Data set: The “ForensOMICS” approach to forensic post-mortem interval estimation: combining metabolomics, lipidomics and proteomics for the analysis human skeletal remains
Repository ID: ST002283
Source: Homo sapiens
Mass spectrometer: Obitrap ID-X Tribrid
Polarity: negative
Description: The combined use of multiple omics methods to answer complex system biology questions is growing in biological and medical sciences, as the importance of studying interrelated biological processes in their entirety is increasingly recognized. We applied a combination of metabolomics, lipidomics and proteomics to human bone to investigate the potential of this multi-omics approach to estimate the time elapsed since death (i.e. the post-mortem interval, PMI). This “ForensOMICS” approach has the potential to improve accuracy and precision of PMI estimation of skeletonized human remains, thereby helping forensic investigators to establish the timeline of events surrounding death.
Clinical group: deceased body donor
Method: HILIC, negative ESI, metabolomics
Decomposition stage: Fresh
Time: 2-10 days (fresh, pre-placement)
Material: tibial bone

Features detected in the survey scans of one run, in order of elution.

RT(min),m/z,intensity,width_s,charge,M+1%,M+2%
6.30,696.567,9.4e4,10,1,40,37
6.30,648.368,7.7e4,72,-,-,-
6.30,482.331,7.2e4,62,-,-,-
6.30,723.587,5.9e4,6,1,53,-
6.30,646.854,4.8e4,51,-,-,-
6.30,699.475,3.9e4,8,-,-,-
6.30,441.279,3.1e4,11,-,-,-
6.31,510.879,7.6e4,138,-,-,-
6.31,544.413,5.4e4,5,1,38,-
6.31,720.407,3.9e4,34,1,55,-
6.31,820.573,3.6e4,9,1,54,-
6.31,736.566,3.4e4,5,1,50,-
6.31,368.888,3.0e4,29,-,-,-
6.32,582.878,7.8e4,68,-,-,-
6.32,650.366,4.1e4,49,-,-,-
6.32,714.841,3.3e4,11,-,-,-
6.33,442.892,8.5e4,179,-,-,-
6.33,650.865,5.4e4,31,-,-,-
6.33,709.361,3.4e4,22,-,-,-
6.36,735.515,3.1e4,4,-,-,-
6.37,681.528,9.8e4,8,-,-,-
6.37,896.583,4.8e4,5,1,42,29
6.37,1042.586,4.4e4,4,1,59,-
6.37,649.370,4.4e4,38,-,-,-
6.37,377.242,3.4e4,18,-,-,-
6.37,761.529,3.0e4,5,-,-,-
6.38,974.598,1.2e5,5,1,62,15
6.38,586.458,5.5e4,3,1,41,42
6.39,935.591,6.8e4,5,1,43,-
6.39,566.476,5.9e4,5,1,40,-
6.39,1155.485,5.4e4,3,-,-,-
6.39,958.484,3.4e4,10,-,-,-
6.40,596.487,1.5e5,5,1,38,-
6.40,1087.498,1.0e5,4,1,58,-
6.40,1020.514,9.7e4,11,-,-,-
6.40,600.373,8.2e4,11,-,-,-
6.40,535.383,6.2e4,52,-,-,-
6.40,1081.482,6.1e4,3,1,39,-
6.40,1009.482,5.2e4,3,1,62,57
6.40,527.287,4.8e4,21,1,41,-
6.40,661.399,4.1e4,13,-,-,-
6.40,968.511,4.1e4,12,-,-,-
6.40,421.278,3.7e4,68,-,-,-
6.40,942.499,3.7e4,11,-,-,-
6.40,1025.466,3.6e4,4,-,-,-
6.40,422.111,3.0e4,8,-,-,-
6.41,873.508,1.4e5,11,-,-,-
6.41,889.492,8.0e4,10,1,61,-
6.41,875.508,6.5e4,10,1,37,-
6.41,808.522,6.0e4,8,-,-,-
6.41,682.532,4.2e4,9,-,-,-
6.41,574.445,3.7e4,6,-,-,-
6.42,1079.837,4.9e4,7,1,75,-
6.42,833.544,4.6e4,10,-,-,-
6.43,821.506,3.4e4,9,-,-,-
6.43,704.580,3.4e4,7,-,-,-
6.44,945.506,1.6e5,8,1,45,-
6.44,618.351,6.0e4,19,-,-,-
6.44,862.544,4.1e4,7,-,-,-
6.44,786.574,3.8e4,9,-,-,-
6.44,885.543,1.4e5,10,-,-,-
6.44,832.538,9.8e4,10,-,-,-
6.44,747.303,7.4e4,5,1,35,-
6.44,899.510,4.2e4,8,-,-,-
6.46,765.571,1.6e5,7,1,51,-
6.46,741.812,1.3e5,5,1,65,-
6.46,753.381,1.3e5,5,1,67,-
6.46,867.513,1.1e5,9,-,-,-
6.46,831.523,7.9e4,7,-,-,-
6.46,733.438,4.5e4,13,-,-,-
6.46,537.378,3.9e4,10,-,-,-
6.46,895.492,3.9e4,7,1,67,89
6.46,861.541,7.8e4,8,-,-,-
6.46,748.806,3.5e4,5,-,-,-
6.47,1013.493,8.1e4,10,-,-,-
6.47,900.524,6.4e4,11,-,-,-
6.47,597.435,5.4e4,9,1,30,-
6.47,439.352,4.9e4,12,-,-,-
6.47,929.528,4.1e4,7,1,52,-
6.47,886.546,3.4e4,10,-,-,-
6.48,868.517,5.5e4,8,-,-,-
6.48,774.483,5.4e4,11,-,-,-
6.48,561.393,5.3e4,6,1,51,-
6.48,878.662,4.7e4,11,-,-,-
6.48,452.311,4.0e4,7,-,-,-
6.48,583.213,3.8e4,13,-,-,-
6.49,807.520,1.1e5,10,-,-,-
6.49,519.388,5.6e4,12,1,37,-
6.49,639.444,4.0e4,5,-,-,-
6.49,822.509,3.4e4,8,-,-,-
6.49,491.400,3.2e4,5,-,-,-
6.50,1025.467,4.6e4,6,-,-,-
6.50,776.542,4.2e4,7,1,47,-
6.50,1014.496,4.1e4,10,-,-,-
6.50,690.390,3.1e4,14,-,-,-
6.50,1021.516,3.0e4,10,-,-,-
6.51,941.495,1.0e5,5,-,-,-
6.51,511.173,9.3e4,16,1,37,-
6.51,874.512,7.3e4,11,-,-,-
6.51,826.556,6.2e4,6,1,52,-
6.51,957.478,5.1e4,5,-,-,-
6.51,943.495,3.6e4,12,-,-,-
6.52,1087.498,8.9e4,6,-,-,-
6.52,1155.485,5.3e4,6,1,45,-
6.52,1149.468,3.3e4,4,1,60,-
6.52,795.491,3.2e4,13,-,-,-
6.52,1077.469,3.0e4,7,1,64,-
6.54,727.498,4.8e4,6,1,49,-
6.56,760.555,9.3e4,6,1,42,-
6.57,977.539,4.7e4,6,1,62,-
6.57,1045.527,3.3e4,6,1,49,-
6.57,776.587,3.0e4,8,-,-,-
6.59,909.552,7.7e4,7,1,64,-
6.60,451.377,1.5e5,6,1,30,-
6.60,775.584,1.5e5,7,-,-,-
6.60,412.121,7.2e4,19,-,-,-
6.60,724.607,4.8e4,6,1,63,31
6.60,691.437,3.5e4,5,1,48,-
6.61,613.421,7.8e4,6,1,56,32
6.61,640.440,7.4e4,6,1,51,-
6.61,679.512,3.7e4,8,-,-,-
6.61,714.578,3.1e4,6,-,-,-
6.62,737.427,9.5e4,5,1,49,-
6.62,517.297,7.6e4,33,-,-,-
6.62,578.866,6.9e4,14,-,-,-
6.62,605.334,5.0e4,15,-,-,-
6.63,466.300,6.9e4,17,1,27,-
6.64,873.666,5.0e4,6,1,57,-
6.64,395.264,4.4e4,16,-,-,-
6.64,559.470,4.1e4,11,-,-,-
6.64,707.542,3.4e4,8,1,43,-
6.65,705.528,7.6e4,7,1,44,-
6.65,526.865,5.1e4,13,1,31,-
6.67,775.948,7.5e4,5,2,100,-
6.67,702.541,6.4e4,10,1,52,-
6.67,923.591,5.0e4,7,1,56,-
6.68,436.875,3.7e4,15,-,-,-
6.69,625.461,4.8e4,10,1,38,-
6.70,844.412,4.5e4,11,1,74,42
6.70,776.951,4.1e4,5,-,-,-
6.71,870.543,5.7e4,5,-,-,-
6.72,949.605,1.4e5,6,1,62,22
6.72,1017.593,4.4e4,5,-,-,-
6.72,504.863,3.6e4,15,-,-,-
6.73,728.556,3.8e4,9,1,50,-
6.73,377.242,3.1e4,13,-,-,-
6.74,733.558,3.5e4,14,-,-,-
6.75,908.628,5.1e4,5,1,73,-
6.75,662.838,3.6e4,8,-,-,-
6.75,762.941,3.6e4,7,2,118,-
6.75,594.491,7.8e4,6,-,-,-
6.75,508.471,6.3e4,5,-,-,-
6.75,698.583,5.7e4,6,1,33,49
6.75,567.454,5.2e4,5,-,-,-
6.75,1053.926,4.8e4,3,1,98,54
6.76,708.612,1.1e5,7,1,52,-
6.76,598.503,6.4e4,6,1,54,-
6.76,588.397,4.8e4,6,1,48,100
6.76,666.459,4.5e4,6,1,53,-
6.76,620.453,4.3e4,4,1,43,-
6.78,828.572,7.0e4,7,-,-,-
6.79,829.570,7.8e4,5,1,27,-
6.80,1157.501,5.3e4,6,1,50,-
6.80,1016.512,3.3e4,6,-,-,-
6.81,801.541,1.0e5,6,-,-,-
6.81,879.535,8.7e4,6,1,74,34
6.81,1089.514,8.5e4,6,1,45,-
6.81,584.487,7.5e4,5,1,35,-
6.81,1151.484,3.6e4,5,-,-,-
6.82,807.537,1.2e5,6,1,61,40
6.82,734.531,9.0e4,5,1,52,50
6.82,812.547,8.4e4,6,1,72,-
6.82,1011.497,5.3e4,6,1,49,-
6.82,834.554,4.5e4,6,1,42,-
6.82,1079.484,4.4e4,6,-,-,-
6.82,383.144,4.2e4,3,-,-,-
6.82,1083.496,3.8e4,6,1,73,-
6.83,1021.526,1.4e5,7,1,49,16
6.83,689.553,1.4e5,6,1,45,9
6.83,947.522,8.1e4,5,1,62,21
6.83,943.511,7.2e4,6,1,47,40
6.83,766.569,6.9e4,6,1,42,-
6.83,891.508,4.8e4,6,1,59,-
6.83,869.529,4.3e4,6,-,-,-
6.83,902.540,3.0e4,8,-,-,-
6.84,875.523,1.1e5,7,1,42,-
6.84,731.544,6.8e4,7,1,55,-
6.84,1015.509,4.8e4,6,-,-,-
6.84,452.311,4.4e4,8,-,-,-
6.84,863.559,3.5e4,8,1,61,-
6.84,970.527,3.3e4,6,-,-,-
6.84,577.444,3.1e4,5,-,-,-
6.86,624.518,6.0e4,5,1,36,-
6.87,1105.957,5.7e4,3,1,66,58
6.87,534.486,5.6e4,6,1,44,-
6.88,692.474,5.2e4,6,1,44,-
6.88,646.470,5.0e4,6,1,37,-
6.88,593.469,4.3e4,5,1,57,-
6.88,614.412,4.2e4,6,1,45,108
6.88,674.500,4.1e4,5,1,52,-
6.90,759.574,4.3e4,8,1,69,-
6.92,563.429,1.0e5,6,1,43,-
6.92,441.278,3.2e4,33,-,-,-
6.93,656.435,5.0e4,6,-,-,-
6.94,753.420,4.7e4,4,1,56,-
6.94,793.607,3.7e4,7,1,47,-
6.95,1017.218,1.1e5,5,1,67,50
6.95,1015.219,8.3e4,5,1,100,-
6.95,1042.238,7.8e4,4,1,84,85
6.95,629.416,5.0e4,6,1,50,-
6.96,751.549,7.2e4,6,1,48,-
6.96,819.536,6.8e4,5,1,42,40
6.96,1140.226,4.1e4,4,1,85,54
6.96,1101.513,3.4e4,6,1,66,-
6.96,878.550,3.0e4,9,1,68,-
6.96,722.405,3.0e4,12,-,-,-
6.97,965.539,1.0e5,6,1,55,20
6.97,1033.526,7.4e4,6,-,-,-
6.97,701.553,5.0e4,5,1,50,-
6.97,891.534,4.2e4,5,1,67,-
6.98,810.562,1.2e5,5,1,63,-
6.98,813.541,4.3e4,5,-,-,-
6.98,887.523,3.8e4,5,1,63,45
6.98,955.510,3.2e4,5,-,-,-
6.98,959.521,3.2e4,5,-,-,-
7.00,721.410,3.2e4,20,-,-,-
7.00,1034.530,3.1e4,6,-,-,-
7.00,560.346,1.2e5,33,1,25,-
7.00,840.469,3.6e4,8,-,-,-
7.00,874.608,3.6e4,12,1,53,-
7.00,836.576,3.3e4,6,-,-,-
7.00,728.385,3.2e4,5,-,-,-
7.04,775.593,1.0e5,11,1,49,16
7.04,509.350,9.3e4,70,-,-,-
7.04,439.281,7.3e4,33,-,-,-
7.04,798.423,4.0e4,20,-,-,-
7.04,631.344,3.0e4,30,-,-,-
7.04,762.454,3.0e4,17,-,-,-
7.05,727.387,6.2e4,28,-,-,-
7.05,751.407,3.3e4,7,1,77,-
7.06,772.373,9.6e4,6,1,63,39
7.06,709.361,4.6e4,10,1,54,-
7.06,439.352,4.0e4,5,-,-,-
7.06,561.486,3.8e4,7,-,-,-
7.07,730.327,6.3e4,6,1,59,-
7.07,785.590,4.3e4,11,-,-,-
7.07,481.424,3.1e4,3,-,-,-
7.08,637.321,3.8e4,4,1,65,-
7.08,512.876,3.7e4,28,-,-,-
7.08,683.311,3.6e4,5,-,-,-
7.08,877.550,3.5e4,8,-,-,-
7.09,445.258,1.0e5,73,-,-,-
7.09,650.366,5.9e4,33,-,-,-
7.09,787.594,5.2e4,6,1,39,-
7.09,698.410,3.4e4,11,-,-,-
7.09,583.321,3.2e4,9,-,-,-
7.09,698.498,3.1e4,4,-,-,-
7.10,635.502,1.1e5,5,1,48,-
7.10,623.497,1.1e5,4,1,47,-
7.10,438.287,8.4e4,8,-,-,-
7.10,431.190,7.2e4,4,-,-,-
7.10,411.268,6.0e4,9,-,-,-
7.10,822.610,5.5e4,8,1,55,-
7.10,730.544,5.4e4,7,1,67,-
7.10,559.305,5.2e4,9,1,57,-
7.10,491.399,4.8e4,6,-,-,-
7.10,797.591,4.6e4,12,-,-,-
7.10,796.594,4.2e4,10,-,-,-
7.10,397.087,4.1e4,10,-,-,-
7.10,576.861,4.1e4,27,-,-,-
7.10,699.474,3.8e4,8,1,71,-
7.10,468.895,3.6e4,28,-,-,-
7.10,865.585,3.3e4,14,-,-,-
7.10,562.304,3.3e4,10,-,-,-
7.10,786.594,3.1e4,8,-,-,-
7.11,708.524,9.4e4,6,1,50,-
7.11,534.282,8.9e4,8,1,34,52
7.11,558.463,8.4e4,3,-,-,-
7.11,585.482,6.1e4,3,-,-,-
7.11,840.563,5.6e4,8,-,-,-
7.11,718.852,5.1e4,12,-,-,-
7.11,451.268,5.1e4,6,-,-,-
7.11,714.841,5.1e4,11,-,-,-
7.11,640.837,4.5e4,21,-,-,-
7.11,601.375,4.0e4,9,-,-,-
7.11,471.279,3.8e4,8,-,-,-
7.11,422.111,3.8e4,10,-,-,-
7.11,790.402,3.6e4,7,1,79,-
7.11,359.260,3.5e4,10,-,-,-
7.11,497.295,3.1e4,6,-,-,-
7.12,681.505,1.5e5,6,1,46,56
7.12,582.878,1.3e5,15,1,17,-
7.12,573.482,1.1e5,4,1,39,-
7.12,568.492,1.0e5,5,-,-,-
7.12,686.427,1.0e5,16,1,48,-
7.12,705.528,9.2e4,5,-,-,-
7.12,526.865,8.5e4,10,-,-,-
7.12,527.287,8.1e4,10,1,43,-
7.12,477.267,7.0e4,3,-,-,-
7.12,644.379,6.1e4,20,-,-,-
7.12,519.388,5.9e4,25,-,-,-
7.12,531.347,5.7e4,3,-,-,-
7.12,588.834,5.6e4,8,-,-,-
7.12,447.216,5.5e4,8,-,-,-
7.12,536.197,5.3e4,16,-,-,-
7.12,833.648,4.9e4,6,1,67,-
7.12,1096.694,4.7e4,4,-,-,-
7.12,511.324,4.5e4,4,-,-,-
7.12,724.870,4.1e4,16,-,-,-
7.12,583.213,4.0e4,8,-,-,-
7.12,446.221,4.0e4,6,-,-,-
7.12,419.281,3.8e4,3,-,-,-
7.12,453.924,3.8e4,14,-,-,-
7.12,644.848,3.7e4,10,-,-,-
7.12,724.809,3.7e4,9,-,-,-
7.12,954.648,3.6e4,8,-,-,-
7.12,831.631,3.5e4,6,-,-,-
7.12,376.902,3.4e4,16,-,-,-
7.12,531.236,3.2e4,3,-,-,-
7.12,1005.717,3.1e4,3,-,-,-
7.12,859.576,3.0e4,9,-,-,-
7.12,866.590,3.0e4,9,-,-,-
7.13,788.541,1.4e5,12,1,49,15
7.13,689.391,8.3e4,17,-,-,-
7.13,650.865,8.0e4,24,-,-,-
7.13,375.255,7.7e4,5,-,-,-
7.13,472.238,6.9e4,4,-,-,-
7.13,384.872,5.6e4,7,-,-,-
7.13,572.850,5.5e4,18,-,-,-
7.13,807.426,5.2e4,9,-,-,-
7.13,440.886,4.4e4,12,-,-,-
7.13,695.499,4.3e4,6,-,-,-
7.13,598.391,4.2e4,2,-,-,-
7.13,832.449,3.8e4,8,1,51,-
7.13,495.360,3.6e4,8,-,-,-
7.13,505.348,3.5e4,4,-,-,-
7.13,625.259,3.5e4,11,-,-,-
7.13,989.723,3.4e4,3,-,-,-
7.13,991.739,3.3e4,9,-,-,-
7.13,446.261,3.1e4,24,-,-,-
7.13,746.459,3.1e4,5,-,-,-
7.14,390.890,1.1e5,6,-,-,-
7.14,510.879,9.8e4,31,-,-,-
7.14,746.575,7.7e4,5,-,-,-
7.14,520.848,5.3e4,6,-,-,-
7.14,409.242,4.8e4,5,-,-,-
7.14,508.874,4.8e4,8,-,-,-
7.14,523.235,4.4e4,8,-,-,-
7.14,556.878,3.8e4,9,-,-,-
7.14,474.156,3.4e4,9,-,-,-
7.14,568.837,3.3e4,13,-,-,-
7.14,719.564,3.1e4,5,-,-,-
7.15,445.219,1.2e5,7,-,-,-
7.15,626.534,8.3e4,6,1,44,-
7.15,458.877,7.4e4,11,-,-,-
7.15,396.889,6.4e4,7,-,-,-
7.15,362.939,6.3e4,8,-,-,-
7.15,706.531,5.4e4,4,1,67,-
7.15,594.851,5.2e4,9,-,-,-
7.15,612.388,4.4e4,14,-,-,-
7.15,904.614,4.1e4,4,1,90,-
7.15,464.876,3.7e4,12,-,-,-
7.15,812.577,3.6e4,5,-,-,-
7.15,736.549,3.5e4,5,-,-,-
7.15,961.693,3.4e4,20,1,54,-
7.15,475.155,3.4e4,6,-,-,-
7.15,652.809,3.3e4,9,-,-,-
7.15,536.882,3.3e4,17,-,-,-
7.15,375.207,3.2e4,7,-,-,-
7.15,476.156,3.1e4,9,-,-,-
7.15,379.351,3.0e4,12,-,-,-
7.16,688.389,1.5e5,17,-,-,-
7.16,656.882,9.5e4,15,-,-,-
7.16,694.534,6.1e4,6,-,-,-
7.16,616.504,5.8e4,6,-,-,-
7.16,599.326,5.5e4,21,-,-,-
7.16,656.822,5.2e4,8,-,-,-
7.16,662.838,4.8e4,6,-,-,-
7.16,494.150,4.7e4,11,-,-,-
7.16,819.632,4.5e4,8,1,60,-
7.16,919.704,4.5e4,7,-,-,-
7.16,488.891,4.3e4,9,-,-,-
7.16,477.156,4.0e4,8,-,-,-
7.16,718.363,3.7e4,16,-,-,-
7.16,791.596,3.6e4,8,-,-,-
7.16,730.824,3.5e4,9,-,-,-
7.16,912.602,3.5e4,16,-,-,-
7.16,537.199,3.2e4,16,-,-,-
7.16,580.864,3.2e4,15,-,-,-
7.17,442.892,1.1e5,33,-,-,-
7.17,590.489,9.4e4,4,1,45,41
7.17,643.374,8.6e4,10,-,-,-
7.17,617.508,7.7e4,4,1,38,-
7.17,878.599,6.1e4,6,1,47,-
7.17,754.547,4.5e4,12,-,-,-
7.17,571.334,4.1e4,9,-,-,-
7.17,786.839,4.0e4,3,-,-,-
7.17,611.380,3.4e4,12,-,-,-
7.17,792.857,3.0e4,17,-,-,-
7.17,808.424,3.0e4,15,-,-,-
